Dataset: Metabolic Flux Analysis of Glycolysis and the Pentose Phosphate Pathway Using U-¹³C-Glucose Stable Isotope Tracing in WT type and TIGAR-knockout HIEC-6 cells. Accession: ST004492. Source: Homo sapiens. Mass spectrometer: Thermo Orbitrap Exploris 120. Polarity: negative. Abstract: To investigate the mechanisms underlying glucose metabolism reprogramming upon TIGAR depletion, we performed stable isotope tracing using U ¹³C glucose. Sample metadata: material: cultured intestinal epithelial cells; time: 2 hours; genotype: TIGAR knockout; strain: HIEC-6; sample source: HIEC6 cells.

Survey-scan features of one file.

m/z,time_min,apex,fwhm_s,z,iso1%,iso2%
135.8948,3.91,1.1e6,5,-,-,-
773.2265,3.91,6.8e5,3,1,42,28
79.9573,3.91,5.4e5,3,-,-,-
114.9493,3.91,5.2e5,6,-,-,-
532.1075,3.91,4.7e5,2,-,-,-
364.9644,3.91,3.3e5,3,-,-,-
567.0865,3.91,3.1e5,2,-,-,-
85.5790,3.91,2.9e5,2,-,-,-
531.1098,3.91,2.2e5,3,-,-,-
735.2713,3.91,2.1e5,2,-,-,-
607.1616,3.91,1.9e5,2,-,-,-
579.1751,3.91,1.8e5,3,-,-,-
1027.2982,3.91,1.8e5,2,-,-,-
411.1553,3.91,1.8e5,2,-,-,-
302.9407,3.91,1.8e5,3,-,-,-
209.0771,3.92,9.4e5,3,-,-,-
206.0670,3.92,8.3e5,2,-,-,-
354.0300,3.92,7.4e5,4,-,-,-
216.8537,3.92,6.2e5,6,-,-,-
789.2007,3.92,5.5e5,3,1,40,-
392.9818,3.92,4.3e5,3,-,-,-
162.0408,3.92,4.2e5,2,-,-,-
757.2525,3.92,4.1e5,3,-,-,-
335.0223,3.92,3.4e5,2,-,-,-
112.9225,3.92,2.9e5,12,-,-,-
516.1461,3.92,2.6e5,3,-,-,-
88.0404,3.92,2.3e5,6,-,-,-
572.0770,3.92,2.2e5,2,-,-,-
85.4681,3.92,2.1e5,2,-,-,-
504.0499,3.92,1.8e5,2,-,-,-
174.8287,3.92,1.8e5,4,-,-,-
236.8462,3.92,1.7e5,3,-,-,-
444.1657,3.92,6.3e5,2,-,-,-
447.1759,3.92,6.0e5,2,-,-,-
108.0294,3.92,5.3e5,4,-,-,-
165.0508,3.92,4.7e5,2,-,-,-
116.0717,3.92,3.2e5,7,-,-,-
283.2643,3.92,2.8e5,29,-,-,-
300.9436,3.92,2.3e5,2,-,-,-
74.0247,3.92,2.1e5,6,-,-,-
368.9566,3.92,1.9e5,2,-,-,-
436.0331,3.92,1.8e5,5,-,-,-
253.2173,3.92,1.7e5,4,-,-,-
190.8593,3.93,4.4e5,4,-,-,-
452.0069,3.93,2.8e5,4,-,-,-
1011.3248,3.93,2.5e5,2,-,-,-
451.0093,3.93,2.2e5,5,-,-,-
305.9923,3.93,1.9e5,2,-,-,-
309.0024,3.93,1.8e5,2,-,-,-
355.0276,3.93,3.3e5,4,-,-,-
146.8634,3.93,3.1e5,2,-,-,-
144.8664,3.94,4.4e5,4,-,-,-
620.2341,3.94,4.3e5,2,-,-,-
192.8563,3.94,2.5e5,3,-,-,-
156.9446,3.94,2.3e5,6,-,-,-
169.8314,3.94,1.7e5,5,-,-,-
239.0597,3.94,1.7e5,17,-,-,-
322.0691,3.94,1.7e6,2,1,8,-
295.0501,3.94,1.4e6,2,1,10,33
170.8332,3.94,6.8e5,7,-,-,-
132.9002,3.94,5.2e5,6,-,-,-
159.9392,3.94,5.2e5,8,-,-,-
168.8362,3.94,4.2e5,4,-,-,-
172.8300,3.94,4.2e5,3,-,-,-
99.9258,3.94,3.9e5,9,-,-,-
190.9860,3.94,3.8e5,12,-,-,-
238.9127,3.95,1.7e5,4,-,-,-
236.9713,3.96,1.8e6,26,-,-,-
141.0169,3.96,1.8e6,5,-,-,-
135.8948,3.96,1.2e6,1,1,6,32
164.8396,3.96,2.5e5,2,-,-,-
162.8425,3.96,2.3e5,4,-,-,-
128.0353,3.96,1.0e6,3,-,-,-
304.9790,3.96,2.1e5,4,-,-,-
191.9838,3.97,7.3e5,3,1,7,-
217.0030,3.97,6.7e5,27,1,8,-
117.9287,3.97,6.1e5,11,-,-,-
132.9002,3.97,5.3e5,1,-,-,-
255.0648,3.97,3.9e5,3,1,7,-
94.9251,3.97,2.4e5,4,-,-,-
135.8948,3.98,1.2e6,3,-,-,-
98.9490,3.98,3.2e5,1,-,-,-
187.8848,3.98,2.9e5,3,-,-,-
210.9313,3.98,2.5e5,5,1,9,34
189.8818,3.98,2.2e5,3,-,-,-
168.9894,3.98,4.0e5,3,-,-,-
116.0717,3.98,2.7e5,2,-,-,-
117.9287,3.99,9.8e5,2,-,-,-
201.0255,3.99,6.9e5,4,-,-,-
114.9341,3.99,4.8e5,4,-,-,-
92.9280,3.99,3.4e5,4,-,-,-
119.9470,3.99,1.9e5,3,-,-,-
238.9688,4.00,2.7e5,26,-,-,-
154.9474,4.00,2.2e5,1,-,-,-
172.9579,4.00,1.8e5,1,-,-,-
119.0170,4.00,4.9e5,1,-,-,-
319.0947,4.01,1.6e6,1,-,-,-
649.0093,4.01,1.6e6,1,-,-,-
731.0123,4.01,1.3e6,1,-,-,-
567.0062,4.01,1.3e6,1,-,-,-
562.9881,4.01,9.0e5,1,-,-,-
316.9788,4.01,8.3e5,2,-,-,-
485.0033,4.01,6.7e5,1,-,-,-
410.9872,4.01,6.2e5,1,-,-,-
403.0002,4.01,3.9e5,1,-,-,-
143.9914,4.01,3.2e5,1,-,-,-
563.9858,4.01,1.5e6,3,-,-,-
645.9885,4.01,8.1e5,3,-,-,-
813.0155,4.01,6.8e5,1,-,-,-
509.0215,4.01,6.6e5,2,-,-,-
904.0080,4.01,5.4e5,2,-,-,-
427.0188,4.01,5.3e5,1,-,-,-
492.9903,4.01,3.8e5,1,-,-,-
854.9998,4.02,1.5e6,6,-,-,-
937.0032,4.02,1.0e6,4,-,-,-
726.9945,4.02,4.8e5,1,-,-,-
537.0169,4.02,1.4e6,6,-,-,-
701.0226,4.02,1.3e6,4,-,-,-
990.0261,4.02,9.3e5,1,-,-,-
209.0043,4.02,6.2e5,1,-,-,-
364.9788,4.02,1.8e6,3,-,-,-
528.9847,4.02,1.7e6,3,-,-,-
472.0369,4.02,1.1e6,7,-,-,-
398.9820,4.02,1.0e6,3,-,-,-
552.0499,4.02,9.0e5,6,-,-,-
88.6722,4.02,7.9e5,10,-,-,-
783.0251,4.02,7.0e5,2,-,-,-
619.0195,4.03,1.2e6,6,-,-,-
158.2599,4.03,6.1e5,11,-,-,-
178.7610,4.03,4.6e5,2,-,-,-
1043.5517,4.03,1.2e6,7,2,176,-
388.0379,4.03,9.6e5,4,-,-,-
921.0478,4.03,7.8e5,4,-,-,-
96.7570,4.03,6.8e5,2,-,-,-
446.9816,4.04,1.2e6,5,-,-,-
390.0337,4.04,1.1e6,9,-,-,-
373.0105,4.04,1.1e6,8,-,-,-
634.0564,4.04,7.7e5,3,-,-,-
97.7837,4.04,5.2e5,3,-,-,-
455.0136,4.05,1.5e6,3,-,-,-
607.1633,4.05,1.0e6,6,-,-,-
973.5291,4.05,9.0e5,3,-,-,-
137.7590,4.05,7.4e5,5,-,-,-
127.0013,4.05,1.2e6,6,-,-,-
862.0337,4.05,1.2e6,3,-,-,-
727.9925,4.05,6.8e5,2,-,-,-
882.0521,4.06,1.1e6,8,-,-,-
334.0497,4.06,1.2e6,3,-,-,-
288.0135,4.06,1.0e6,2,-,-,-
76.2561,4.06,7.8e5,5,-,-,-
580.0587,4.07,1.5e6,3,-,-,-
88.0404,4.07,1.3e6,3,-,-,-
498.0557,4.07,1.2e6,2,-,-,-
662.0615,4.07,1.2e6,3,-,-,-
1014.5305,4.07,1.1e6,4,-,-,-
781.0355,4.07,9.0e5,2,-,-,-
117.2580,4.07,6.6e5,7,-,-,-
106.7838,4.07,1.2e6,4,-,-,-
944.0372,4.07,1.1e6,3,-,-,-
96.7569,4.07,6.5e5,1,-,-,-
800.0491,4.07,1.2e6,8,-,-,-
202.0742,4.07,1.1e6,9,-,-,-
170.0435,4.07,1.0e6,4,-,-,-
416.0528,4.08,1.3e6,3,-,-,-
744.0644,4.08,1.2e6,2,-,-,-
106.7838,4.08,1.1e6,6,-,-,-
97.7837,4.09,4.9e5,2,-,-,-
469.0510,4.09,1.5e6,2,-,-,-
633.0687,4.09,1.4e6,2,-,-,-
891.0250,4.09,1.4e6,6,-,-,-
973.5293,4.11,8.1e5,2,-,-,-
981.2954,4.11,6.0e5,3,-,-,-
529.0698,4.12,1.7e6,2,-,-,-
201.0574,4.12,1.6e6,4,-,-,-
633.0697,4.12,1.3e6,5,-,-,-
223.0268,4.12,1.0e6,2,-,-,-
1020.0836,4.12,1.0e6,3,-,-,-
701.0226,4.12,1.1e6,6,-,-,-
70.4491,4.12,1.6e6,2,-,-,-
480.9983,4.12,4.9e5,3,-,-,-
938.0812,4.13,1.4e6,5,-,-,-
714.9969,4.13,1.2e6,2,-,-,-
937.0024,4.13,6.7e5,4,-,-,-
137.7590,4.13,4.7e5,3,-,-,-
427.0186,4.14,8.4e5,12,-,-,-
387.0422,4.14,1.6e6,3,-,-,-
633.0621,4.14,9.9e5,4,-,-,-
388.0213,4.14,6.2e5,3,-,-,-
591.0244,4.15,7.1e5,2,-,-,-
974.0299,4.15,5.9e5,3,-,-,-
469.0515,4.15,1.2e6,3,-,-,-
76.2560,4.15,5.8e5,2,-,-,-
124.0016,4.16,8.5e5,8,-,-,-
70.4491,4.16,1.3e6,5,-,-,-
932.5280,4.16,7.1e5,8,-,-,-
76.2560,4.16,5.2e5,2,-,-,-
740.0027,4.17,8.4e5,9,-,-,-
973.0280,4.17,1.7e6,4,2,59,-
291.0074,4.17,1.1e6,5,-,-,-
891.0249,4.17,9.9e5,7,-,-,-
932.0264,4.18,1.3e6,2,-,-,-
862.0036,4.18,7.9e5,5,-,-,-
850.0228,4.18,6.0e5,2,-,-,-
446.9817,4.18,6.0e5,5,-,-,-
1014.0290,4.18,1.5e6,12,2,61,-
140.9039,4.18,3.6e5,7,-,-,-
986.0114,4.19,1.1e6,14,-,-,-
591.0246,4.19,6.8e5,6,-,-,-
455.0136,4.19,6.8e5,8,-,-,-
141.0232,4.19,6.3e5,6,-,-,-
76.2561,4.19,4.6e5,3,-,-,-
141.0346,4.19,3.2e5,5,-,-,-
387.0095,4.19,1.4e6,4,-,-,-
714.9970,4.19,7.6e5,2,-,-,-
141.1302,4.19,3.9e5,6,-,-,-
305.0139,4.20,1.6e6,4,-,-,-
283.0285,4.20,5.1e5,9,-,-,-
574.9935,4.20,1.9e6,15,-,-,-
509.0215,4.21,1.2e6,14,-,-,-
140.9989,4.21,3.7e5,3,-,-,-
822.0060,4.21,7.6e5,13,-,-,-
850.0234,4.21,3.8e5,1,-,-,-
137.7590,4.21,3.5e5,4,-,-,-
567.0063,4.21,1.1e6,12,-,-,-
649.0092,4.22,1.1e6,12,-,-,-
223.0273,4.22,8.2e5,3,-,-,-
985.5101,4.22,5.0e5,2,-,-,-
492.9903,4.22,9.7e5,16,-,-,-
731.0123,4.22,9.2e5,11,-,-,-
345.0154,4.22,8.0e5,11,-,-,-
564.9855,4.22,3.6e5,2,-,-,-
108.0125,4.23,9.4e5,2,-,-,-
436.0247,4.23,7.6e5,2,-,-,-
354.0217,4.23,5.0e5,2,-,-,-
263.0124,4.23,3.4e5,6,-,-,-
328.9845,4.23,3.3e5,8,-,-,-
141.0601,4.23,2.7e5,1,-,-,-
600.0308,4.23,7.0e5,2,-,-,-
764.0368,4.23,5.9e5,2,-,-,-
682.0338,4.23,5.9e5,2,-,-,-
485.0033,4.23,4.7e5,7,-,-,-
903.5074,4.23,4.2e5,5,-,-,-
895.0172,4.23,4.1e5,2,-,-,-
82.0035,4.23,1.9e5,5,-,-,-
644.9910,4.24,7.3e5,8,-,-,-
190.0155,4.24,6.9e5,2,-,-,-
518.0276,4.24,5.3e5,2,-,-,-
891.5263,4.24,3.1e5,2,-,-,-
76.2561,4.24,2.8e5,3,-,-,-
410.9872,4.25,1.2e6,9,-,-,-
482.9869,4.25,8.3e5,5,-,-,-
1026.0097,4.25,6.6e5,7,-,-,-
914.9866,4.25,5.2e5,2,2,55,-
808.9975,4.25,3.6e5,3,-,-,-
697.9982,4.25,3.2e5,3,-,-,-
463.0125,4.25,2.5e5,4,-,-,-
96.7570,4.25,2.2e5,3,-,-,-
563.9857,4.26,1.5e6,8,-,-,-
482.9796,4.26,4.8e5,9,-,-,-
1003.0514,4.26,3.8e5,2,-,-,-
88.0404,4.26,3.3e5,2,-,-,-
732.0158,4.26,3.3e5,2,-,-,-
821.5039,4.26,3.2e5,5,-,-,-
874.4861,4.26,2.8e5,5,-,-,-
823.0075,4.26,2.3e5,5,-,-,-
112.9225,4.26,2.3e5,3,-,-,-
854.9994,4.26,2.0e5,6,-,-,-
89.0243,4.26,1.8e5,2,-,-,-
645.9888,4.26,1.0e6,9,-,-,-
562.9879,4.26,8.0e5,8,-,-,-
727.9922,4.26,7.3e5,11,1,41,-
944.0068,4.26,7.3e5,7,-,-,-
1026.5113,4.26,5.9e5,2,-,-,-
1008.9694,4.26,5.3e5,8,-,-,-
726.9938,4.26,5.2e5,6,-,-,-
862.5052,4.26,4.4e5,6,-,-,-
709.9786,4.26,2.6e5,5,-,-,-
398.9819,4.26,9.5e5,18,-,-,-
791.9820,4.27,5.3e5,7,-,-,-
403.0000,4.27,3.1e5,8,-,-,-
996.9896,4.27,2.5e5,4,-,-,-
221.0306,4.27,2.2e5,4,-,-,-
365.0634,4.27,2.1e5,3,-,-,-
956.4886,4.27,1.9e5,5,-,-,-
833.4850,4.28,3.8e5,2,-,-,-
318.9744,4.28,2.8e5,7,-,-,-
130.0874,4.28,3.1e5,36,-,-,-
751.4817,4.28,2.1e5,5,-,-,-
967.9685,4.29,3.5e5,2,-,-,-
223.0127,4.29,2.4e5,4,-,-,-
780.5021,4.29,1.8e5,4,-,-,-
483.1329,4.30,5.2e5,2,-,-,-
780.0007,4.30,4.9e5,2,-,-,-
997.4902,4.30,2.0e5,5,-,-,-
483.9867,4.30,2.0e5,5,-,-,-
318.9799,4.30,1.9e5,6,-,-,-
460.1673,4.30,1.9e5,3,-,-,-
505.1151,4.30,4.8e5,2,-,-,-
885.9650,4.30,1.9e5,5,2,84,-
316.9788,4.30,7.9e5,14,-,-,-
926.9666,4.30,4.9e5,9,-,-,-
238.9688,4.30,2.7e5,12,-,-,-
401.1300,4.30,2.2e5,3,-,-,-
116.0717,4.30,2.0e5,3,-,-,-
587.1179,4.30,1.8e5,2,-,-,-
832.9834,4.31,5.3e5,5,-,-,-
813.0153,4.31,5.1e5,5,-,-,-
750.9800,4.31,3.8e5,5,-,-,-
179.0561,4.31,2.4e5,4,-,-,-
778.9921,4.31,1.9e5,9,-,-,-
305.0350,4.31,3.6e5,3,-,-,-
844.9637,4.31,3.4e5,9,-,-,-
387.0430,4.31,3.3e5,4,-,-,-
79.4492,4.32,1.1e6,2,-,-,-
820.0633,4.32,8.0e5,5,-,-,-
984.0689,4.32,3.2e5,4,-,-,-
977.0209,4.32,2.9e5,2,-,-,-
697.9982,4.32,1.7e5,3,-,-,-
168.9894,4.32,5.5e5,27,-,-,-
223.0276,4.32,4.7e5,4,-,-,-
902.0664,4.32,4.6e5,5,-,-,-
201.0255,4.33,8.9e5,20,-,-,-
739.0635,4.33,3.1e5,5,-,-,-
821.0667,4.33,2.2e5,4,-,-,-
860.9952,4.33,2.1e5,6,-,-,-
979.9489,4.33,1.9e5,2,-,-,-
657.0603,4.34,2.8e5,4,-,-,-
586.0095,4.34,1.7e5,5,1,61,-
738.0601,4.34,1.1e6,5,-,-,-
223.0280,4.34,5.7e5,1,-,-,-
574.0539,4.35,1.3e6,6,1,19,-
656.0571,4.35,1.1e6,5,-,-,-
248.0375,4.35,3.0e5,6,-,-,-
696.9889,4.35,1.9e5,10,-,-,-
410.0479,4.35,1.2e6,6,1,14,-
328.0449,4.35,6.7e5,5,1,14,-
672.9703,4.35,1.9e5,6,-,-,-
492.0510,4.36,1.6e6,6,1,15,-
218.9583,4.36,3.0e5,12,-,-,-
191.9838,4.36,7.1e5,8,-,-,-
750.9557,4.36,2.3e5,6,-,-,-
844.0245,4.36,1.8e5,5,-,-,-
351.0666,4.37,5.2e5,4,-,-,-
85.0043,4.37,2.5e5,10,-,-,-
762.9608,4.37,2.4e5,5,-,-,-
833.9572,4.37,2.1e5,10,-,-,-
305.0788,4.38,6.6e5,5,-,-,-
223.0279,4.38,5.4e5,2,-,-,-
100.0404,4.38,5.1e5,5,-,-,-
249.0163,4.39,5.3e5,5,-,-,-
141.0139,4.39,3.9e5,2,-,-,-
143.9914,4.39,3.6e5,6,-,-,-
335.1477,4.39,2.6e5,5,-,-,-
190.9860,4.39,2.5e5,9,-,-,-
433.1939,4.39,1.8e5,3,-,-,-
116.9725,4.40,5.6e5,4,-,-,-
246.1095,4.40,2.7e5,3,-,-,-
751.9535,4.40,2.3e5,10,-,-,-
141.0206,4.40,3.6e5,2,-,-,-
119.0170,4.40,8.9e5,1,1,6,-
191.9838,4.40,6.2e5,2,-,-,-
208.1190,4.40,3.0e5,5,-,-,-
443.1407,4.41,1.9e5,2,-,-,-
265.1479,4.41,1.8e5,5,-,-,-
119.0170,4.41,1.0e6,1,1,5,-
290.0882,4.41,2.2e5,3,-,-,-
194.9058,4.42,9.5e5,2,-,-,-
223.0283,4.42,5.9e5,54,-,-,-
141.0207,4.42,2.6e5,3,-,-,-
236.9712,4.43,1.6e6,14,-,-,-
114.9493,4.43,3.3e5,5,-,-,-
156.0278,4.44,3.9e5,1,-,-,-
191.9838,4.44,6.3e5,5,-,-,-
172.9579,4.44,4.9e5,2,-,-,-
648.0462,4.45,3.3e5,2,1,18,-
754.0105,4.45,2.6e5,2,1,20,-
154.9474,4.45,1.6e6,2,-,-,-
171.0386,4.45,7.6e5,1,-,-,-
672.0074,4.45,3.0e5,2,1,19,-
164.0387,4.46,1.6e6,2,1,4,-
196.9943,4.46,1.2e6,2,-,-,-
221.0307,4.46,9.0e5,2,1,6,-
320.0340,4.46,6.1e5,2,1,13,-
484.0402,4.46,4.5e5,2,1,14,-
566.0432,4.46,3.8e5,2,1,19,-
159.0023,4.46,2.8e5,2,-,-,-
83.0250,4.46,2.4e5,7,-,-,-
109.0408,4.46,2.3e5,2,-,-,-
417.0480,4.46,2.2e5,2,-,-,-
139.0434,4.46,2.1e5,3,-,-,-
192.9114,4.46,1.9e5,3,-,-,-
769.0213,4.46,1.8e5,2,-,-,-
171.0387,4.46,1.2e6,1,-,-,-
172.9579,4.46,1.1e6,1,-,-,-
215.0649,4.46,6.3e5,2,-,-,-
402.0370,4.46,6.1e5,2,1,17,-
178.9837,4.46,5.7e5,2,-,-,-
195.9058,4.46,4.8e5,3,-,-,-
203.0285,4.46,4.8e5,2,-,-,-
238.0309,4.46,4.3e5,2,-,-,-
